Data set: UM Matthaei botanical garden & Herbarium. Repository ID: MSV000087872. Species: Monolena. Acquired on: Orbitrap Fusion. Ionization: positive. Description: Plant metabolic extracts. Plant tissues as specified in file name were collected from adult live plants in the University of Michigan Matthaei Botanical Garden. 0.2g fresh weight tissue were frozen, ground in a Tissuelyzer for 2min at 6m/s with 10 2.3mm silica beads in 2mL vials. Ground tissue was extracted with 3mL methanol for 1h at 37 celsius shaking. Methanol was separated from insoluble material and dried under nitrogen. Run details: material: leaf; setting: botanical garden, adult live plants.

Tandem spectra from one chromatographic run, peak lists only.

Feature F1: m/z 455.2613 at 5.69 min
moz=70.9518 int=43
moz=141.1777 int=47
moz=181.8279 int=57
moz=293.1718 int=115
moz=337.3857 int=100
moz=369.9236 int=54
moz=455.2661 int=999

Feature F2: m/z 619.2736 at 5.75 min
moz=127.9557 int=59
moz=131.9698 int=66
moz=235.1326 int=74
moz=258.7861 int=62
moz=337.3322 int=107
moz=344.0516 int=68
moz=365.1181 int=103
moz=386.0986 int=67
moz=619.2689 int=999

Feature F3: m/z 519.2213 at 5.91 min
moz=155.0790 int=19
moz=157.0374 int=21
moz=205.0470 int=276
moz=266.0761 int=183
moz=276.0871 int=22
moz=337.4184 int=46
moz=408.4515 int=23
moz=441.5365 int=20
moz=475.6801 int=21
moz=519.2197 int=999

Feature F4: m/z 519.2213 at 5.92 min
moz=95.8573 int=9
moz=113.1009 int=12
moz=134.8822 int=10
moz=205.0469 int=220
moz=250.3037 int=12
moz=260.2266 int=13
moz=266.0757 int=152
moz=267.0842 int=24
moz=271.1497 int=11
moz=415.1358 int=13
moz=519.2197 int=999

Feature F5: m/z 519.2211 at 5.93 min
moz=58.9844 int=10
moz=154.1363 int=14
moz=155.1935 int=10
moz=162.1340 int=11
moz=205.0471 int=210
moz=244.8228 int=10
moz=251.0511 int=10
moz=266.0755 int=171
moz=267.0839 int=39
moz=272.2112 int=10
moz=296.7377 int=9
moz=396.1566 int=12
moz=519.2197 int=999

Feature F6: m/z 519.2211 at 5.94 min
moz=73.9633 int=24
moz=85.9458 int=22
moz=205.0467 int=218
moz=218.0922 int=25
moz=227.0943 int=31
moz=266.0762 int=140
moz=333.2760 int=24
moz=449.4828 int=24
moz=498.1388 int=29
moz=519.2194 int=999

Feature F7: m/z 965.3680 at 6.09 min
moz=166.0868 int=60
moz=251.1192 int=52
moz=331.2772 int=52
moz=456.1534 int=388
moz=458.1711 int=84
moz=476.1785 int=307
moz=488.1825 int=176
moz=591.2236 int=93
moz=609.2347 int=176
moz=623.2489 int=217
moz=641.1639 int=91
moz=641.2601 int=999

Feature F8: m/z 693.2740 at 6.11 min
moz=91.0533 int=37
moz=142.9560 int=43
moz=248.0655 int=125
moz=465.7206 int=41
moz=531.2194 int=999
moz=693.2664 int=242

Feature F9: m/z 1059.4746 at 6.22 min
moz=74.0607 int=20
moz=84.0449 int=13
moz=95.0387 int=11
moz=109.0287 int=13
moz=144.0658 int=21
moz=162.0760 int=447
moz=261.0368 int=572
moz=282.2791 int=67
moz=288.1079 int=12
moz=300.2893 int=999
moz=318.3015 int=33
moz=324.1314 int=11
moz=342.3008 int=16
moz=437.0701 int=52
moz=560.3190 int=161
moz=573.5931 int=12
moz=598.1375 int=310
moz=701.5084 int=12
moz=736.3504 int=451
moz=760.1940 int=47
moz=897.4180 int=116
moz=898.4009 int=24

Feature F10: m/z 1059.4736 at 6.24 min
moz=74.0607 int=25
moz=98.9847 int=20
moz=144.0653 int=11
moz=162.0759 int=499
moz=163.0611 int=11
moz=261.0367 int=617
moz=264.2689 int=19
moz=282.2789 int=66
moz=288.1068 int=19
moz=300.2894 int=999
moz=306.1176 int=14
moz=318.3014 int=35
moz=324.1281 int=15
moz=342.2996 int=10
moz=426.3202 int=12
moz=437.0671 int=51
moz=560.3192 int=190
moz=598.1375 int=349
moz=736.3505 int=500
moz=760.1892 int=39
moz=897.4184 int=136
moz=898.4008 int=15

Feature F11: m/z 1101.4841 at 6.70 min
moz=126.0550 int=105
moz=138.0545 int=126
moz=144.0654 int=25
moz=168.0653 int=112
moz=178.0062 int=21
moz=186.0761 int=180
moz=204.0866 int=598
moz=216.7903 int=20
moz=261.0366 int=142
moz=282.2791 int=78
moz=300.2893 int=999
moz=318.3000 int=45
moz=437.0713 int=27
moz=560.3192 int=186
moz=584.6966 int=21
moz=624.8353 int=22
moz=640.1489 int=32
moz=736.3505 int=381
moz=939.4312 int=259
moz=1077.5164 int=24

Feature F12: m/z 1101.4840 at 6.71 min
moz=126.0551 int=86
moz=138.0550 int=121
moz=144.0659 int=20
moz=168.0653 int=86
moz=186.0759 int=109
moz=204.0866 int=535
moz=253.7854 int=13
moz=261.0367 int=140
moz=261.0595 int=13
moz=264.2693 int=30
moz=282.2787 int=82
moz=300.2895 int=999
moz=318.3017 int=30
moz=437.0699 int=16
moz=558.2067 int=14
moz=560.3195 int=187
moz=640.1516 int=49
moz=736.3511 int=347
moz=939.4277 int=226
moz=1037.1182 int=15

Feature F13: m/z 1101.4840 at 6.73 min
moz=126.0549 int=98
moz=137.0053 int=22
moz=138.0549 int=121
moz=168.0654 int=79
moz=186.0757 int=123
moz=204.0866 int=574
moz=261.0369 int=127
moz=264.2686 int=28
moz=282.2784 int=72
moz=295.1783 int=21
moz=300.2896 int=999
moz=318.3011 int=27
moz=560.3196 int=166
moz=631.7620 int=27
moz=640.1467 int=69
moz=736.3502 int=369
moz=744.8936 int=22
moz=807.6700 int=23
moz=822.1022 int=24
moz=939.4263 int=220
